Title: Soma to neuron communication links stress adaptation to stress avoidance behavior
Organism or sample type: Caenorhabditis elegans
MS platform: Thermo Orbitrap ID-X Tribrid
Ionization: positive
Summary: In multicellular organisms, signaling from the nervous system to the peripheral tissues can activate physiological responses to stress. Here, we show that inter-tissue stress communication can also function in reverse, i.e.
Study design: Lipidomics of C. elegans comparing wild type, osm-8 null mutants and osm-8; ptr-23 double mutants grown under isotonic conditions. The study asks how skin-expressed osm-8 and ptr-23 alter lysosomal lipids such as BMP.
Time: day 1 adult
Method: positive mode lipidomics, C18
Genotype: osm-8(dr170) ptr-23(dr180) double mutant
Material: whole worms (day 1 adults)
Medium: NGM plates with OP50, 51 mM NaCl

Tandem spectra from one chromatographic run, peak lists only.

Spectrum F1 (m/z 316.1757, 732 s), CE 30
BEGIN PEAKS
102.0909/999
111.0445/894
243.0644/881
75.9627/779
108.8704/712
271.2799/663
END PEAKS

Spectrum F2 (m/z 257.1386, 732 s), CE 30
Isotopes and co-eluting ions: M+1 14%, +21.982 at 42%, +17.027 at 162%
BEGIN PEAKS
162.1512/999
224.7894/982
188.8245/904
136.9338/903
END PEAKS

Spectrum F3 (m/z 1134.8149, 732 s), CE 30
BEGIN PEAKS
368.3522/999
1134.8135/930
284.1876/499
934.7111/204
651.5357/199
485.2902/193
202.1081/168
123.1169/165
285.1833/132
375.2822/121
END PEAKS

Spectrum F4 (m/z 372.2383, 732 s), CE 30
BEGIN PEAKS
88.1119/999
63.2302/287
271.9609/273
86.1042/266
87.5987/257
END PEAKS

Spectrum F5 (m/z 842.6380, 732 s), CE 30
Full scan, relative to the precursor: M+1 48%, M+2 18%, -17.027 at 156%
BEGIN PEAKS
184.0731/999
595.5003/142
353.4804/129
642.3331/126
END PEAKS

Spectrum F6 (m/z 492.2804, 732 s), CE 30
BEGIN PEAKS
102.1277/999
59.0603/911
197.1743/563
88.1120/482
97.1335/432
END PEAKS

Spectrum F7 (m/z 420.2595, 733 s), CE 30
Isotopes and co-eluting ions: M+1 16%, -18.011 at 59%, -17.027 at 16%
BEGIN PEAKS
88.1119/999
109.9746/959
91.8499/939
60.3361/826
165.5334/825
94.0436/805
88.5407/799
END PEAKS

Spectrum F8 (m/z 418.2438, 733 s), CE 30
BEGIN PEAKS
88.1119/999
414.9063/592
59.0601/590
76.9725/485
END PEAKS

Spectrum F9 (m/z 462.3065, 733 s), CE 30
BEGIN PEAKS
88.1121/999
102.1276/512
99.0441/403
274.7748/372
282.7106/339
244.0082/287
END PEAKS

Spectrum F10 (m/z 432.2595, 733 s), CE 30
BEGIN PEAKS
88.1121/999
151.2671/325
238.7502/298
END PEAKS

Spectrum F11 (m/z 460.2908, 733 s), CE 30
BEGIN PEAKS
88.1121/999
119.0855/780
159.0657/706
383.3134/696
113.0908/402
END PEAKS

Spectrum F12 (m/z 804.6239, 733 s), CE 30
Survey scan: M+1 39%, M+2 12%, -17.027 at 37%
BEGIN PEAKS
184.0733/999
746.5574/57
251.1569/32
410.2852/32
181.8418/30
91.0460/28
185.0772/28
225.1781/28
172.8313/28
172.8060/24
END PEAKS

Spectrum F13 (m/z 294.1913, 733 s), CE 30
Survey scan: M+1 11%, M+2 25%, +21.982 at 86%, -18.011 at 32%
BEGIN PEAKS
66.9489/999
173.2171/972
113.1516/919
240.0111/902
110.0298/896
119.0758/886
119.0888/875
242.2604/870
225.1889/856
141.0682/846
END PEAKS

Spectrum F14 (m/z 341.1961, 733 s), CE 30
BEGIN PEAKS
199.7165/999
55.3536/938
287.9374/898
57.2470/803
END PEAKS

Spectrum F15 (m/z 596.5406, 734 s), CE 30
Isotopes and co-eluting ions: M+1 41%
BEGIN PEAKS
173.9317/999
292.9358/922
373.6393/901
END PEAKS

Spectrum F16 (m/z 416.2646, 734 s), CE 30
BEGIN PEAKS
88.1118/999
102.1288/424
71.2595/335
86.0104/291
END PEAKS

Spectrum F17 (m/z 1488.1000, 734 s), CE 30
BEGIN PEAKS
184.0734/999
1226.1578/55
1433.7566/50
378.6800/50
638.0443/48
468.5020/42
END PEAKS

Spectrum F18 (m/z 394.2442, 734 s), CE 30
BEGIN PEAKS
356.4727/999
254.6270/956
128.0097/889
53.6689/878
81.1900/864
104.0853/837
222.6811/835
70.8016/816
85.2700/798
72.6216/795
END PEAKS

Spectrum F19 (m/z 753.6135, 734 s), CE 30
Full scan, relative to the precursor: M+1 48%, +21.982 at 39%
BEGIN PEAKS
184.0732/999
613.5193/67
86.0963/31
END PEAKS

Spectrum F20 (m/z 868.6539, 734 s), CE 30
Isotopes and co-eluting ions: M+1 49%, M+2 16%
BEGIN PEAKS
184.0732/999
117.1637/87
150.3293/84
238.5343/81
394.4758/78
613.9844/78
END PEAKS

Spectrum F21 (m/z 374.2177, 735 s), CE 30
BEGIN PEAKS
88.1124/999
53.0654/465
59.0604/443
71.0267/383
END PEAKS

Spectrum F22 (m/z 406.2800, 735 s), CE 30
BEGIN PEAKS
305.3319/999
328.7240/971
74.9197/916
190.8620/881
101.0595/869
54.9488/844
166.0238/785
END PEAKS

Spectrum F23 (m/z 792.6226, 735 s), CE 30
BEGIN PEAKS
184.0731/999
202.1077/208
84.0808/193
126.3194/150
168.3018/148
98.2205/140
108.1514/139
END PEAKS

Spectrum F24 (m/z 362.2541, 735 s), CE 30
BEGIN PEAKS
97.0649/999
99.0444/568
268.1110/500
67.0936/436
159.8940/419
END PEAKS

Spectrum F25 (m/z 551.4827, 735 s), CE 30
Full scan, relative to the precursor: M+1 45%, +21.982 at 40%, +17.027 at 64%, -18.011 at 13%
BEGIN PEAKS
294.8166/999
404.6859/974
95.0855/955
216.0731/886
END PEAKS

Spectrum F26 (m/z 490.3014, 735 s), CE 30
BEGIN PEAKS
88.1121/999
59.0602/590
55.0542/497
87.8906/484
END PEAKS

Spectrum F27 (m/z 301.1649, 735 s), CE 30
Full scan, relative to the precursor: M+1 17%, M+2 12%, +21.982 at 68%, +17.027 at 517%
BEGIN PEAKS
127.1226/999
167.7178/939
248.7110/900
73.7407/836
150.9574/831
153.2910/818
113.7406/806
59.1379/763
220.8727/757
53.2663/733
END PEAKS

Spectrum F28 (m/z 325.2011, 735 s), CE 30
BEGIN PEAKS
264.9804/999
263.9696/958
110.1291/934
84.8701/899
END PEAKS

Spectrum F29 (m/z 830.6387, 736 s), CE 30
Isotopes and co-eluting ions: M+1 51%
BEGIN PEAKS
184.0731/999
772.5839/65
END PEAKS

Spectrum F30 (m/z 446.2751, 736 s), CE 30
BEGIN PEAKS
88.1120/999
197.0230/491
380.6685/457
229.2206/440
108.9696/427
231.7609/427
77.0352/415
END PEAKS

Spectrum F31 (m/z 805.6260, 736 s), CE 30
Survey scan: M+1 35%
BEGIN PEAKS
184.0732/999
623.5052/57
185.0775/53
747.5693/44
108.9384/43
146.9818/43
END PEAKS

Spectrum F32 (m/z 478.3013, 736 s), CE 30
BEGIN PEAKS
88.1120/999
214.5876/234
83.7047/221
171.8498/207
77.6053/205
468.8447/205
134.5078/201
117.2920/199
62.1994/192
115.2703/188
END PEAKS

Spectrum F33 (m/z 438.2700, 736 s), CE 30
BEGIN PEAKS
89.0596/999
133.0851/704
359.4247/674
243.7620/610
52.0320/590
149.1177/577
59.9609/573
126.8508/556
END PEAKS

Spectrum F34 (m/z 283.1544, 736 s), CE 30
BEGIN PEAKS
156.0489/999
137.9318/884
99.1083/828
73.8756/815
52.9440/812
84.1092/799
208.8631/785
140.1872/775
126.8474/769
99.9276/769
END PEAKS

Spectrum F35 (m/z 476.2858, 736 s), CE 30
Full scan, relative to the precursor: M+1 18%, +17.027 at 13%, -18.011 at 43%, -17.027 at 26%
BEGIN PEAKS
473.7499/999
129.9915/843
91.0918/841
82.8767/826
358.7140/813
END PEAKS

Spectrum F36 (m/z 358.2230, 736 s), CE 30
BEGIN PEAKS
88.1118/999
50.3973/727
188.2516/722
300.3173/673
296.4820/618
52.2606/605
69.8451/602
332.7077/591
175.5371/528
END PEAKS

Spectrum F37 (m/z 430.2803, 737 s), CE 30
BEGIN PEAKS
88.1122/999
383.1867/643
224.8793/629
203.1488/617
343.0529/596
413.1215/588
351.0351/527
139.0125/526
136.9199/523
END PEAKS

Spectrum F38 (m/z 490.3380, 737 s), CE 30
BEGIN PEAKS
80.0742/999
90.6870/995
222.1583/951
100.3229/894
86.8910/891
143.6428/883
128.5170/819
118.2303/811
END PEAKS

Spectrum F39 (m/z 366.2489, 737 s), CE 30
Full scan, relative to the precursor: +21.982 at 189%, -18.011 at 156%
BEGIN PEAKS
51.3034/999
61.7641/916
80.1566/860
END PEAKS

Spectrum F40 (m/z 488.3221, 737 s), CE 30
BEGIN PEAKS
88.1119/999
101.0621/755
57.0512/683
115.9552/644
END PEAKS

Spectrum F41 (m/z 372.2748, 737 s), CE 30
BEGIN PEAKS
285.1521/999
56.1615/957
127.3986/870
92.1884/842
52.7703/822
END PEAKS

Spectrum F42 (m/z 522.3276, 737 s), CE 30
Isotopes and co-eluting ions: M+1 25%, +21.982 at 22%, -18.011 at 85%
BEGIN PEAKS
132.0073/999
272.1505/904
219.1886/873
236.8446/864
136.9982/816
END PEAKS

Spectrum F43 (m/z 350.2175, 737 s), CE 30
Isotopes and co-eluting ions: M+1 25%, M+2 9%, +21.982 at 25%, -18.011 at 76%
BEGIN PEAKS
58.9366/999
152.8859/974
135.1178/935
217.1839/840
END PEAKS

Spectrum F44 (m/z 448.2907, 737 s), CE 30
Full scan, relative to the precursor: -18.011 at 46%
BEGIN PEAKS
88.1117/999
261.8266/498
106.1407/487
220.9861/486
113.0593/470
87.9676/462
97.0658/448
END PEAKS

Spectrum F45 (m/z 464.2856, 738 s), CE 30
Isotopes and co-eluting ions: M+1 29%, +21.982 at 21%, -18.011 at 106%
BEGIN PEAKS
99.5425/999
74.0964/979
94.1306/940
176.2300/899
77.8719/877
156.7878/841
END PEAKS

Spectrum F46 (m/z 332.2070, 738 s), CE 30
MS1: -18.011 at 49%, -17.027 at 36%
BEGIN PEAKS
59.1989/999
159.5289/980
102.4408/952
57.2485/913
300.7923/895
END PEAKS

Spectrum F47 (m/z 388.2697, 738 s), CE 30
BEGIN PEAKS
88.1119/999
133.9732/450
111.9954/399
147.8920/386
192.9688/356
END PEAKS

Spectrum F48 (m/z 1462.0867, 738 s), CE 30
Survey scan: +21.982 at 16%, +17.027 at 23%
BEGIN PEAKS
184.0733/999
746.5715/158
970.3351/60
970.0763/52
481.6587/48
END PEAKS

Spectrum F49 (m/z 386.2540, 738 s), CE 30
BEGIN PEAKS
88.1121/999
END PEAKS

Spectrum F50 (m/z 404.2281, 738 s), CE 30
BEGIN PEAKS
355.6916/999
237.4796/969
108.9383/956
362.7181/953
81.5630/921
74.6691/908
76.5889/878
59.6113/839
END PEAKS

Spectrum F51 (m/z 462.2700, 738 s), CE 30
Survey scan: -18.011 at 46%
BEGIN PEAKS
88.1121/999
55.3032/996
58.1013/945
266.5603/890
118.7931/888
85.6360/798
108.8865/773
END PEAKS

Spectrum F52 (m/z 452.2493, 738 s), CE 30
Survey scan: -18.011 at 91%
BEGIN PEAKS
239.1490/999
74.1781/626
210.5195/609
165.5390/605
61.6151/561
170.8217/555
216.3038/555
81.9196/543
70.6971/534
121.2389/504
END PEAKS

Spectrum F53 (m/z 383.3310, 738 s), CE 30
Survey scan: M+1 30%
BEGIN PEAKS
383.3299/999
60.9187/256
97.1278/251
END PEAKS

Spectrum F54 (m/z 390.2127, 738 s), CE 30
BEGIN PEAKS
149.0232/999
207.1897/132
61.8310/128
END PEAKS

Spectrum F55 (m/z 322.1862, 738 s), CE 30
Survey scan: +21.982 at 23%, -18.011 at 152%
BEGIN PEAKS
183.2516/999
64.1683/917
156.7044/897
109.9600/874
117.8888/819
END PEAKS

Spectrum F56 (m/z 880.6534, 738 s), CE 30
BEGIN PEAKS
184.0722/999
631.8011/276
573.7797/227
298.7758/201
END PEAKS

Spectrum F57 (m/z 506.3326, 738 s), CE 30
BEGIN PEAKS
66.8379/999
107.2806/950
267.9958/890
58.5748/847
79.8569/811
382.2503/809
72.1514/788
108.2744/774
78.1143/764
113.7568/726
END PEAKS

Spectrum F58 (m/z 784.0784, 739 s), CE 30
BEGIN PEAKS
184.0732/999
146.9819/60
86.0962/48
735.4879/28
611.5012/26
END PEAKS

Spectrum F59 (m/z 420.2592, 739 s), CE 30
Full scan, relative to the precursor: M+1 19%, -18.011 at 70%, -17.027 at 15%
BEGIN PEAKS
56.2828/999
51.8468/954
100.7379/918
147.6596/901
121.3091/874
63.8919/830
END PEAKS

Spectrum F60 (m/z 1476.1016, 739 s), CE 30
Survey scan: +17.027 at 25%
BEGIN PEAKS
184.0732/999
772.5867/116
305.7982/24
268.0736/24
372.0432/22
172.9583/20
END PEAKS

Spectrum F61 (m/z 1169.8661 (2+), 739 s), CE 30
BEGIN PEAKS
184.0732/999
794.5673/335
611.4968/187
735.4929/160
772.5894/148
795.5710/131
504.3462/113
185.0762/76
736.4990/73
612.5037/64
END PEAKS

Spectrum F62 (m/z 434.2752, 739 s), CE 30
BEGIN PEAKS
57.5573/999
68.7159/994
95.9393/813
END PEAKS

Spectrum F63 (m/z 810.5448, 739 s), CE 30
BEGIN PEAKS
184.0732/999
86.0963/44
162.9555/42
END PEAKS

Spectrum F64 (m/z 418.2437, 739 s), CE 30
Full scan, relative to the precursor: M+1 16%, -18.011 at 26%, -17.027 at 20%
BEGIN PEAKS
67.1219/999
71.9710/970
END PEAKS

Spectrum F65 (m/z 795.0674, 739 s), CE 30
BEGIN PEAKS
146.9817/999
611.5009/532
735.4930/254
589.5193/250
612.5046/224
86.0963/194
736.4971/122
590.5230/106
467.2551/35
95.0854/32
END PEAKS

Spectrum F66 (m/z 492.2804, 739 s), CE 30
BEGIN PEAKS
88.1122/999
405.0177/841
193.1040/809
400.7759/728
202.8751/693
END PEAKS

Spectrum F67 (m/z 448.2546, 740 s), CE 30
BEGIN PEAKS
88.1118/999
62.9188/948
263.1263/929
116.1243/918
192.8776/896
END PEAKS

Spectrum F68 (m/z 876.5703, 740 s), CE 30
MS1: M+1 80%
BEGIN PEAKS
794.5687/999
146.9820/939
611.5018/693
735.4966/685
589.5178/395
184.0737/390
507.5089/274
622.6978/270
288.7755/268
625.4047/259
END PEAKS

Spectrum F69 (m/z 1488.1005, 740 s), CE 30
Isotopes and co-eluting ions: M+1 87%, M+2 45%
BEGIN PEAKS
184.0732/999
773.5879/69
772.5850/67
185.0767/61
END PEAKS

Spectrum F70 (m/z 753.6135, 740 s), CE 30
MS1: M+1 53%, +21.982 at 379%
BEGIN PEAKS
184.0732/999
613.5196/52
86.0963/24
END PEAKS

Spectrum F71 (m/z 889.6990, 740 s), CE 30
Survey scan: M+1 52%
BEGIN PEAKS
184.0732/999
301.0119/103
504.3445/88
490.3315/76
300.0172/66
772.5867/57
773.6124/36
211.9622/36
361.8813/34
264.1761/34
END PEAKS

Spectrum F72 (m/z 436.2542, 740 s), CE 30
BEGIN PEAKS
149.0228/999
75.9586/542
221.9051/512
97.0659/493
END PEAKS

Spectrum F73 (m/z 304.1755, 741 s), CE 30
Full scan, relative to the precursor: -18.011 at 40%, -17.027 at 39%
BEGIN PEAKS
65.6260/999
103.6032/979
115.3105/854
70.2972/822
END PEAKS

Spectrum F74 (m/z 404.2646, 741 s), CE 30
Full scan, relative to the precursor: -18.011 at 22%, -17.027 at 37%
BEGIN PEAKS
271.0519/999
221.2509/928
195.9798/848
56.0570/838
END PEAKS

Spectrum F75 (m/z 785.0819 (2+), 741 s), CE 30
BEGIN PEAKS
184.0733/999
185.0764/48
END PEAKS

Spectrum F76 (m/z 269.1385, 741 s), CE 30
BEGIN PEAKS
53.3657/999
179.6849/941
139.4701/926
56.9832/910
160.9751/861
186.0088/859
100.5841/833
END PEAKS

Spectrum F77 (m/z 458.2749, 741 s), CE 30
BEGIN PEAKS
430.6616/999
440.1136/901
84.1094/880
111.1178/877
END PEAKS

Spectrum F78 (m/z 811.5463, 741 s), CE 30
BEGIN PEAKS
184.0732/999
185.0768/117
86.0966/38
162.9562/25
END PEAKS

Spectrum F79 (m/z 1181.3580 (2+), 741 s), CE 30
BEGIN PEAKS
794.5663/999
795.5613/712
611.5041/633
735.4917/512
736.4976/323
612.5083/296
796.5779/188
613.5038/126
589.5223/124
2083.1404/112
END PEAKS

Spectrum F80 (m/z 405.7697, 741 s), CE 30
BEGIN PEAKS
321.2108/999
152.9261/659
55.2962/639
339.2172/607
114.8241/567
143.5552/544
222.4370/513
END PEAKS

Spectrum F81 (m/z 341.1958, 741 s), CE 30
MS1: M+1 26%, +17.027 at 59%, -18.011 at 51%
BEGIN PEAKS
102.0365/999
56.3630/869
156.9407/736
56.1054/727
END PEAKS

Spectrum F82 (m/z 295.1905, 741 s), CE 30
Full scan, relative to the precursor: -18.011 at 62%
BEGIN PEAKS
279.8266/999
84.0802/885
154.8858/860
250.1476/853
178.9984/829
END PEAKS

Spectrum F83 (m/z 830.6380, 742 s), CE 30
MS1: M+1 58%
BEGIN PEAKS
184.0732/999
772.5850/61
END PEAKS

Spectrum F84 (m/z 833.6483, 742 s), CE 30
BEGIN PEAKS
184.0733/999
185.0784/72
146.9816/71
435.7679/57
491.3914/52
END PEAKS

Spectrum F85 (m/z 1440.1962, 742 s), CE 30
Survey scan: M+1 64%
BEGIN PEAKS
668.6166/999
311.2949/938
283.2634/835
184.0732/104
751.2960/98
172.0786/84
1058.2496/81
547.8019/80
END PEAKS

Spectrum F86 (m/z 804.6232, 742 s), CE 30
BEGIN PEAKS
184.0732/999
133.5915/209
110.6685/183
108.0162/172
152.5602/156
END PEAKS

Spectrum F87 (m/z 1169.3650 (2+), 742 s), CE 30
BEGIN PEAKS
184.0731/999
795.5684/267
504.3466/178
794.5693/155
505.3503/136
796.5655/133
185.0776/100
773.5844/100
1170.8824/100
612.5027/92
END PEAKS

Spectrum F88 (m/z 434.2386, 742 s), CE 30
BEGIN PEAKS
235.2477/999
215.8177/978
115.0805/907
166.8150/867
END PEAKS

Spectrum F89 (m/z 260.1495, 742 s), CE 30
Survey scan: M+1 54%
BEGIN PEAKS
76.7273/999
153.8228/775
102.6374/754
END PEAKS

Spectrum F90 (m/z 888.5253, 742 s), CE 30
BEGIN PEAKS
300.0144/999
490.3249/280
184.0733/188
231.8592/148
END PEAKS

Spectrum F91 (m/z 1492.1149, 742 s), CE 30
BEGIN PEAKS
184.0733/999
185.0768/180
244.1997/139
179.9030/126
197.0338/123
153.1844/112
END PEAKS

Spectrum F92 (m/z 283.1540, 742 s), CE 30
BEGIN PEAKS
54.2605/999
62.7746/959
91.7033/908
52.6208/817
END PEAKS

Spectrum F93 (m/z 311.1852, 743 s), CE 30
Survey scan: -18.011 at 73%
BEGIN PEAKS
78.9045/999
251.1808/902
99.1374/894
256.2857/846
END PEAKS

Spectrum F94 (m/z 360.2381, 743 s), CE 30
BEGIN PEAKS
78.9898/999
285.9883/998
57.4363/870
138.9122/819
62.4739/804
END PEAKS

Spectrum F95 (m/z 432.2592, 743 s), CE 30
BEGIN PEAKS
289.4707/999
52.9514/882
75.5324/826
98.7637/776
END PEAKS

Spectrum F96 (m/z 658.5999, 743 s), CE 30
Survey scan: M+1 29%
BEGIN PEAKS
89.0596/999
133.0862/947
100.9392/436
313.3671/321
END PEAKS

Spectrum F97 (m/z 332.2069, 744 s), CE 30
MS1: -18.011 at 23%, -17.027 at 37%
BEGIN PEAKS
204.2381/999
77.9253/985
105.1398/927
END PEAKS

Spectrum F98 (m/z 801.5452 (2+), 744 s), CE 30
BEGIN PEAKS
184.0733/999
504.3445/462
185.0755/306
490.3332/257
186.0784/160
505.3517/134
589.5240/116
491.3312/92
307.9504/79
201.1471/69
END PEAKS

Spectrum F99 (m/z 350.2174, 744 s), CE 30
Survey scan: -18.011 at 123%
BEGIN PEAKS
79.2033/999
275.1725/964
53.6662/950
93.2675/902
END PEAKS

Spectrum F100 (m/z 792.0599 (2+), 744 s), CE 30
BEGIN PEAKS
504.3441/999
490.3296/653
810.5328/366
184.0728/255
776.5277/195
185.7140/192
589.5187/190
218.2029/181
213.7101/171
224.7356/150
END PEAKS

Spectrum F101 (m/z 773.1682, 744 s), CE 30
BEGIN PEAKS
184.0733/999
185.0766/44
86.0963/28
END PEAKS

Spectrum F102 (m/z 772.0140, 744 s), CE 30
BEGIN PEAKS
184.0735/999
86.0963/21
END PEAKS

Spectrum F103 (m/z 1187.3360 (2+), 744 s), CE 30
BEGIN PEAKS
504.3445/999
184.0738/993
490.3306/621
1187.3379/497
589.5244/301
505.3543/210
491.3249/176
590.5222/176
1870.3348/170
198.0895/165
END PEAKS

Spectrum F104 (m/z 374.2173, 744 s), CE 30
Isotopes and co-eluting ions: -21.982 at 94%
BEGIN PEAKS
148.0466/999
61.9391/998
355.3146/979
72.1051/882
226.0379/875
END PEAKS

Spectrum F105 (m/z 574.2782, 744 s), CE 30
BEGIN PEAKS
75.4104/999
370.3675/949
128.7661/776
393.7507/771
87.2854/757
163.4705/754
66.4062/712
END PEAKS

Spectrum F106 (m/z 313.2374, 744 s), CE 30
BEGIN PEAKS
194.4543/999
217.9745/950
225.1616/890
100.5713/869
80.3994/806
91.0002/768
END PEAKS

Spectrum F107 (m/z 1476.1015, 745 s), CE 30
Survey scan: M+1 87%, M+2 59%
BEGIN PEAKS
184.0734/999
1196.8273/86
482.3216/85
296.2859/73
END PEAKS

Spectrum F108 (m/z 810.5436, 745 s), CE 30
BEGIN PEAKS
184.0733/999
86.0964/44
162.9553/29
751.4644/23
END PEAKS

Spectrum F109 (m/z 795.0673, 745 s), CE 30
BEGIN PEAKS
146.9817/999
611.5009/489
735.4933/238
589.5192/231
612.5042/224
86.0963/221
736.4971/135
590.5226/101
95.0854/36
467.2538/34
END PEAKS

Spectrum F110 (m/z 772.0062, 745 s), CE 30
BEGIN PEAKS
184.0733/999
86.0963/25
END PEAKS

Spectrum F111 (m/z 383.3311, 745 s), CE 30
BEGIN PEAKS
383.3304/999
91.8396/157
END PEAKS

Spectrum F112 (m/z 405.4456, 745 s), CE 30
BEGIN PEAKS
97.1009/999
69.0700/625
83.0856/616
111.1166/483
71.0856/450
88.0037/394
END PEAKS

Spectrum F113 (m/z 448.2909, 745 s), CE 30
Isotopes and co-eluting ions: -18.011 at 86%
BEGIN PEAKS
71.1353/999
248.9803/902
238.4325/832
96.5227/827
82.6314/795
END PEAKS

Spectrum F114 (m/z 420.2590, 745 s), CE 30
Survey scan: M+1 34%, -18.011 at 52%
BEGIN PEAKS
295.0267/999
343.2628/998
158.9845/978
349.0305/954
76.8748/952
121.9023/948
80.0796/924
197.1036/917
273.9005/917
121.8896/912
END PEAKS

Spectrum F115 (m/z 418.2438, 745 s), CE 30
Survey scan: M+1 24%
BEGIN PEAKS
259.1638/999
290.8805/874
82.8718/807
END PEAKS

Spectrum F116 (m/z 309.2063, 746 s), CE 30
BEGIN PEAKS
262.8136/999
56.6931/972
211.3887/958
97.8928/858
END PEAKS

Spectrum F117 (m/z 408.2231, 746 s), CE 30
BEGIN PEAKS
353.6579/999
176.1981/911
400.3129/893
132.0563/887
280.1014/878
83.0961/842
157.1703/819
END PEAKS

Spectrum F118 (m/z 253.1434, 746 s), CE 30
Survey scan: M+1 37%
BEGIN PEAKS
71.2405/999
118.3923/926
83.4155/903
91.5330/899
85.6331/781
END PEAKS
